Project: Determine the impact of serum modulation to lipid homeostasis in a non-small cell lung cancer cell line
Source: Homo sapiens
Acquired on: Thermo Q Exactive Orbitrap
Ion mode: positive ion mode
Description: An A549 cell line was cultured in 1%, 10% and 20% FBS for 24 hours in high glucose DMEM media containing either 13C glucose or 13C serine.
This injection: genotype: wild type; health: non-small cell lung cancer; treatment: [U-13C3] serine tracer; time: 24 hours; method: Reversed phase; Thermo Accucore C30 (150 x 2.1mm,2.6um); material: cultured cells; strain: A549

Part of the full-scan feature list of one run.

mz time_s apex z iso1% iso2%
346.222 140 8.6e5 1 15 -
362.217 141 1.8e6 - - -
339.120 141 7.4e5 - - -
336.201 142 8.7e5 1 13 -
357.131 145 7.1e5 - - -
383.146 146 7.8e5 1 17 -
378.212 149 1.6e6 1 16 -
399.141 149 9.2e5 - - -
274.274 157 1.3e6 1 17 -
304.300 175 4.3e6 1 23 -
267.172 213 8.4e5 - - -
332.331 246 1.2e7 1 25 3
530.288 291 6.7e5 1 27 12
402.357 329 1.0e6 1 24 -
428.373 357 7.5e5 - - -
496.340 359 1.5e6 1 26 -
360.362 381 2.3e6 1 27 -
573.251 457 1.6e6 1 27 4
515.387 458 1.0e6 1 27 -
330.246 459 6.6e5 1 21 6
573.250 503 2.3e6 1 23 4
589.225 503 7.8e5 1 19 -
430.389 528 1.7e6 - - -
524.371 574 1.5e6 1 28 -
431.384 656 7.2e5 1 23 3
543.418 685 9.3e5 1 28 -
573.250 704 2.2e6 1 24 4
596.327 704 7.6e5 1 29 -
431.384 710 7.3e5 1 24 -
542.404 773 1.1e6 - - -
547.360 773 1.1e6 1 31 5
429.240 773 2.4e6 1 24 -
413.265 774 9.6e6 1 27 3
826.618 774 6.6e5 1 52 15
436.341 775 1.2e7 1 29 4
803.543 775 3.8e6 1 48 12
798.587 775 2.0e6 1 46 13
209.080 775 8.9e5 1 10 -
391.284 776 2.2e7 1 27 4
702.213 833 7.6e5 - - -
326.341 858 1.3e6 1 20 -
357.383 861 6.5e5 1 22 -
312.326 861 1.3e7 1 22 2
368.425 864 9.4e5 - - -
338.341 891 1.1e7 1 24 3
360.323 891 1.6e6 1 23 2
326.341 891 1.4e6 - - -
383.399 891 1.2e6 1 24 3
774.281 891 1.2e6 1 28 -
776.232 891 1.1e6 - - -
777.232 895 6.6e5 - - -
884.544 903 4.7e6 1 48 13
889.498 903 7.1e5 1 52 16
385.273 904 6.5e5 1 26 -
573.251 914 2.7e6 1 25 4
589.225 914 9.2e5 1 23 -
340.357 922 2.1e6 1 24 2
696.474 941 7.0e5 1 40 8
850.251 945 1.3e6 1 74 55
679.448 946 1.2e6 1 39 9
724.506 946 6.7e5 1 47 13
680.522 958 6.6e6 1 39 7
706.538 967 4.8e6 1 40 8
780.538 967 9.0e5 1 42 10
429.372 970 1.9e6 1 29 4
469.365 970 6.8e5 1 32 -
325.125 971 9.4e5 - - -
778.537 974 1.0e6 - - -
838.559 975 2.2e6 1 48 11
791.307 975 1.0e6 1 27 7
675.543 976 6.8e6 1 41 15
697.524 976 6.5e5 1 42 17
1373.825 980 7.1e5 1 86 54
678.506 981 2.1e7 1 41 8
700.488 981 1.5e6 1 35 4
804.553 985 1.9e6 1 49 -
701.559 987 1.1e7 1 44 12
723.540 987 1.2e6 1 41 12
710.614 988 6.4e6 1 40 8
732.596 988 6.8e5 1 43 11
924.269 988 1.8e6 1 91 70
704.522 989 2.7e7 1 42 9
726.504 989 2.1e6 1 38 5
531.407 992 1.4e6 - - -
694.538 992 8.3e5 1 37 9
754.537 995 1.6e6 1 45 10
677.559 1004 8.3e5 1 42 69
855.653 1005 2.2e6 1 43 12
730.538 1005 2.2e7 1 44 12
752.519 1006 1.5e6 1 42 -
689.559 1012 6.0e6 1 40 9
738.506 1013 6.8e5 1 47 -
692.522 1016 5.0e6 1 39 7
640.587 1020 3.9e6 1 40 7
536.165 1020 3.1e6 1 40 24
802.535 1022 7.2e5 1 53 13
780.553 1022 1.2e7 1 48 -
718.538 1023 7.5e6 - - -
693.600 1024 2.1e6 1 37 9
715.582 1025 1.1e6 1 41 10
998.288 1026 2.0e6 1 89 79
666.603 1026 1.9e6 1 39 8
664.527 1030 1.7e6 1 35 8
1194.817 1030 8.4e5 1 79 37
723.569 1030 8.1e6 1 40 8
809.573 1030 2.3e6 1 25 5
738.506 1032 1.2e6 1 42 -
740.518 1032 7.2e5 - - -
719.541 1032 3.2e6 1 20 -
764.522 1036 2.0e6 1 50 47
744.553 1040 7.1e6 1 41 12
681.522 1040 1.4e6 1 36 9
752.518 1040 9.7e5 1 43 -
778.534 1041 8.3e5 1 49 -
828.549 1041 2.6e6 1 50 -
756.552 1042 1.2e7 1 45 10
794.568 1042 7.8e5 - - -
725.554 1043 1.9e7 1 48 26
690.543 1043 1.8e6 1 44 12
741.527 1043 1.3e6 - - -
703.574 1044 2.4e8 1 45 28
806.567 1044 5.1e7 1 52 14
770.567 1044 2.2e6 1 47 15
832.583 1046 2.1e7 - - -
744.491 1046 1.8e6 - - -
716.045 1046 8.6e5 - - -
727.036 1046 7.6e5 2 63 -
706.537 1048 3.4e8 1 43 10
728.518 1048 1.8e7 1 42 3
833.586 1048 1.0e7 1 27 -
745.495 1048 8.7e5 1 20 -
854.564 1048 8.6e5 1 54 19
757.572 1048 1.5e6 - - -
568.533 1048 7.6e5 1 40 -
731.039 1050 9.2e5 - - -
764.556 1051 2.5e6 1 43 9
565.528 1051 1.3e6 1 35 -
790.571 1051 1.2e6 1 57 -
543.546 1052 8.3e6 1 37 6
525.535 1052 5.2e6 1 35 8
239.105 1052 1.7e6 - - -
732.552 1052 6.9e8 1 45 12
754.533 1052 3.0e7 1 44 6
738.643 1052 5.3e6 1 45 -
1297.072 1052 7.0e5 1 81 -
1275.090 1052 6.8e5 1 94 28
770.507 1053 3.0e6 1 52 14
755.035 1053 9.5e5 - - -
743.541 1053 2.0e6 2 92 -
1120.305 1053 1.1e6 2 87 -
1109.816 1053 1.0e6 2 100 -
822.520 1054 8.9e5 1 47 -
740.649 1054 6.5e5 1 22 -
764.519 1055 3.1e6 1 52 50
1109.314 1055 8.4e5 - - -
1122.323 1055 6.6e5 - - -
729.590 1056 3.1e6 1 45 12
780.549 1057 1.2e7 1 46 -
785.575 1057 2.3e6 1 16 -
1122.824 1057 8.1e5 2 70 -
758.567 1057 3.1e8 1 48 13
1072.304 1057 2.1e6 1 90 90
700.571 1057 1.7e6 1 45 38
757.053 1057 1.3e6 1 20 -
796.522 1057 1.2e6 1 48 -
678.541 1057 1.0e6 1 47 -
782.566 1058 1.1e8 1 48 -
790.535 1058 2.8e6 1 53 41
804.548 1058 3.7e6 1 52 -
774.278 1059 1.5e6 1 32 -
762.578 1059 9.9e5 - - -
796.260 1059 8.4e5 1 28 -
791.304 1060 2.8e6 1 33 -
744.491 1061 1.5e6 1 44 18
808.583 1061 6.3e7 1 52 14
722.511 1061 2.2e7 1 43 18
766.571 1062 5.4e6 1 46 12
830.564 1062 2.0e6 1 49 -
792.588 1062 2.3e6 1 52 -
690.505 1063 4.5e6 1 48 56
880.589 1063 7.1e5 1 51 -
748.525 1064 3.5e6 1 47 25
704.558 1064 9.4e5 - - -
575.502 1066 9.7e5 1 42 -
716.521 1067 1.1e7 1 47 29
740.520 1068 1.0e7 1 50 59
727.572 1068 2.5e6 1 52 82
710.509 1068 8.9e5 1 46 20
705.589 1069 5.7e7 1 52 91
610.183 1069 3.4e7 1 53 35
614.177 1069 9.9e5 - - -
599.502 1069 8.3e5 1 56 -
714.541 1069 7.8e5 1 39 -
794.589 1069 7.7e5 1 44 -
904.589 1069 5.5e6 1 49 13
909.545 1069 6.5e5 1 49 -
627.533 1070 1.5e6 1 41 10
887.562 1070 6.6e5 1 60 -
613.180 1070 3.3e6 - - -
577.517 1070 2.0e6 1 39 9
766.536 1071 2.1e7 1 50 -
766.555 1071 3.1e6 1 44 -
355.069 1071 8.0e5 - - -
788.517 1072 1.4e6 1 53 43
625.517 1072 1.0e6 1 46 -
724.528 1072 1.0e6 1 43 30
790.572 1073 3.9e6 1 48 -
809.604 1074 1.2e6 1 38 -
668.618 1074 7.6e6 1 42 9
717.589 1077 3.5e6 1 43 17
765.536 1077 1.8e6 - - -
816.588 1077 1.7e6 1 55 -
791.552 1077 9.7e5 - - -
856.581 1077 9.7e5 1 54 27
736.526 1077 7.0e5 1 48 -
720.553 1078 3.3e7 1 44 9
815.552 1078 1.4e6 1 40 12
834.599 1079 2.3e7 1 52 16
742.537 1079 6.1e6 1 43 26
694.633 1079 2.5e6 1 44 11
338.341 1080 2.8e6 1 23 -
636.495 1080 1.0e6 1 39 -
690.542 1080 1.7e7 1 44 8
705.365 1080 1.3e6 1 33 -
682.289 1080 9.0e5 1 30 -
660.307 1081 1.0e7 1 25 4
677.333 1081 6.8e6 1 25 4
1336.633 1081 3.3e6 1 61 19
1319.606 1081 1.5e6 1 59 19
860.615 1082 9.1e6 1 49 15
712.524 1082 8.2e5 1 52 -
784.583 1082 7.7e7 1 49 13
770.508 1082 5.4e6 1 48 21
369.351 1082 1.7e6 1 37 -
607.507 1082 9.3e5 1 42 -
746.569 1083 1.3e8 1 47 11
748.527 1083 4.6e7 1 49 23
261.087 1083 8.0e5 - - -
656.524 1083 7.9e5 1 42 -
698.511 1084 9.8e5 1 37 18
793.592 1084 7.2e6 - - -
718.564 1084 1.9e6 1 17 -
751.599 1085 2.6e7 1 43 10
818.604 1085 3.6e6 1 52 14
1146.324 1085 2.1e6 1 102 96
772.584 1086 5.5e7 1 50 12
792.589 1086 1.6e7 - - -
774.542 1086 7.7e6 1 47 25
832.581 1086 8.0e5 1 60 -
750.593 1086 7.5e5 - - -
716.558 1086 2.3e7 1 45 -
794.565 1086 2.2e6 1 44 -
738.540 1086 1.0e6 1 42 -
766.573 1087 1.8e7 1 45 -
814.573 1088 5.4e6 1 51 -
723.510 1088 3.3e6 1 32 9
796.583 1088 1.8e6 1 47 -
828.588 1088 8.2e5 1 52 18
663.453 1088 1.3e8 1 47 11
680.479 1088 1.1e8 1 47 12
708.511 1088 2.7e7 1 46 10
1342.925 1088 1.3e7 1 93 40
607.390 1088 6.0e6 1 35 8
327.077 1088 2.3e6 1 17 -
1370.956 1088 2.0e6 1 97 50
764.573 1088 1.6e6 1 54 -
551.328 1088 1.4e6 1 39 10
822.599 1088 1.1e6 1 58 -
701.409 1088 8.5e5 1 51 -
982.615 1088 8.1e5 1 68 24
495.265 1088 8.1e5 1 27 -
788.556 1088 7.4e5 - - -
721.505 1088 7.3e5 - - -
744.580 1088 7.0e5 1 22 -
685.434 1089 6.0e6 1 40 10
835.621 1089 1.2e6 - - -
906.605 1089 8.3e5 1 66 17
704.522 1090 1.5e6 1 50 -
792.554 1090 1.1e6 1 46 -
736.527 1090 9.6e5 1 48 -
692.558 1090 2.3e7 1 42 9
768.545 1090 1.6e7 1 37 7
766.538 1090 1.4e7 1 56 -
625.518 1090 1.0e6 1 44 -
788.518 1090 7.6e5 1 50 91
714.540 1091 1.1e6 1 43 -
709.553 1092 5.1e6 1 38 8
530.477 1092 7.3e5 1 35 -
730.537 1093 2.7e6 1 44 -
674.511 1094 9.1e6 1 40 14
494.565 1094 2.2e6 1 31 7
556.493 1096 1.2e6 1 43 -
768.491 1096 1.0e6 1 51 -
724.527 1096 1.3e8 1 46 20
746.510 1096 7.9e6 1 45 12
583.508 1097 3.2e6 1 41 9
239.105 1097 1.8e6 - - -
810.599 1098 2.2e7 1 50 12
596.565 1098 1.1e6 1 45 -
800.605 1098 6.6e5 - - -
768.588 1099 4.0e7 1 49 11
750.542 1099 2.9e7 1 47 21
742.573 1099 1.2e7 1 40 -
798.599 1099 5.2e6 - - -
785.604 1099 1.9e6 1 37 -
790.571 1100 1.3e6 1 49 -
816.586 1100 6.5e5 - - -
772.523 1100 2.2e6 1 40 16
740.555 1100 1.8e6 1 45 -
794.604 1101 2.0e7 1 47 11
836.614 1101 8.8e6 1 51 15
799.602 1101 2.5e6 - - -
956.846 1101 7.0e5 1 60 21
718.574 1101 6.2e7 1 44 10
834.599 1101 1.7e7 1 50 -
756.551 1101 9.9e6 1 37 -
684.202 1102 4.8e7 1 63 48
820.620 1102 9.6e5 1 54 22
744.589 1102 2.1e7 - - -
550.627 1102 4.4e6 1 42 -
734.569 1103 4.4e8 1 46 12
759.072 1104 1.1e6 1 24 -
731.605 1104 9.9e6 1 46 24
745.593 1104 8.9e6 1 26 -
766.674 1104 1.9e6 1 67 -
520.508 1104 1.5e6 1 54 -
1138.856 1104 1.1e6 2 97 -
1163.356 1104 1.1e6 - - -
906.604 1104 9.6e5 1 55 -
540.525 1104 9.4e5 1 28 -
538.518 1105 2.3e6 1 53 -
798.538 1105 2.6e6 - - -
1162.355 1105 7.2e5 - - -
782.565 1106 2.6e7 1 44 -
700.526 1106 5.1e6 1 52 20
1151.864 1106 2.7e6 2 71 -
220.838 1106 1.0e6 - - -
771.573 1106 3.2e6 2 102 -
1138.353 1106 8.1e5 - - -
760.584 1107 1.8e9 1 47 13
803.629 1107 1.4e7 1 44 14
726.543 1107 6.0e6 1 48 32
704.557 1107 2.2e6 1 41 -
1162.855 1107 8.9e5 1 44 -
1151.362 1108 1.7e6 1 109 33
730.573 1109 2.8e6 1 38 -
553.567 1109 2.4e6 1 36 -
1164.369 1109 1.4e6 2 135 -
1175.862 1109 7.3e5 1 56 -
571.577 1109 4.3e6 1 41 9
1220.342 1110 1.4e6 1 116 89
799.541 1110 1.4e6 1 40 -
786.599 1111 5.3e8 1 50 14
792.550 1111 3.1e6 1 58 89
785.083 1111 1.7e6 1 25 -
784.570 1111 1.6e6 - - -
824.553 1111 1.5e6 1 38 13
756.592 1111 8.1e5 1 59 -
1175.360 1111 6.6e5 1 94 -
808.580 1111 1.4e7 1 47 -
882.604 1111 8.7e5 - - -
824.616 1111 7.1e5 1 70 -
738.541 1112 1.6e6 1 59 -
520.435 1113 1.2e6 1 33 -
760.304 1113 6.5e7 1 26 4
777.327 1113 4.4e7 1 30 5
820.357 1113 4.6e6 1 38 6
805.357 1113 2.9e6 1 36 6
782.283 1114 1.7e6 1 29 -
801.326 1114 1.1e6 1 29 -
692.520 1114 8.5e5 1 55 -
798.253 1114 6.7e5 1 34 -
776.557 1115 2.2e6 1 45 26
810.599 1116 4.6e7 1 48 -
718.538 1116 3.2e7 1 46 61
862.630 1116 3.0e6 1 60 17
816.422 1116 2.0e6 - - -
239.105 1116 1.9e6 - - -
740.520 1116 1.3e6 1 52 -
577.518 1117 3.0e6 1 43 8
832.580 1117 1.1e6 1 65 -
750.543 1118 1.2e7 1 48 20
820.620 1118 1.9e6 - - -
742.525 1118 8.3e5 1 29 -
836.614 1118 9.0e6 - - -
726.542 1118 8.5e6 1 44 18
766.533 1118 2.1e6 1 48 -
772.522 1118 6.8e5 1 53 25
744.554 1119 5.2e7 1 47 36
774.315 1119 4.0e6 1 31 6
603.534 1119 4.0e6 1 37 7
706.573 1119 3.1e6 1 43 10
817.424 1119 8.8e5 - - -
791.341 1119 2.1e6 1 37 -
821.623 1119 9.7e5 1 33 -
748.585 1121 1.3e7 1 43 11
688.527 1121 1.8e6 1 43 14
714.542 1121 6.5e5 1 56 -
888.646 1121 2.4e6 1 58 21
696.649 1122 4.8e6 1 48 11
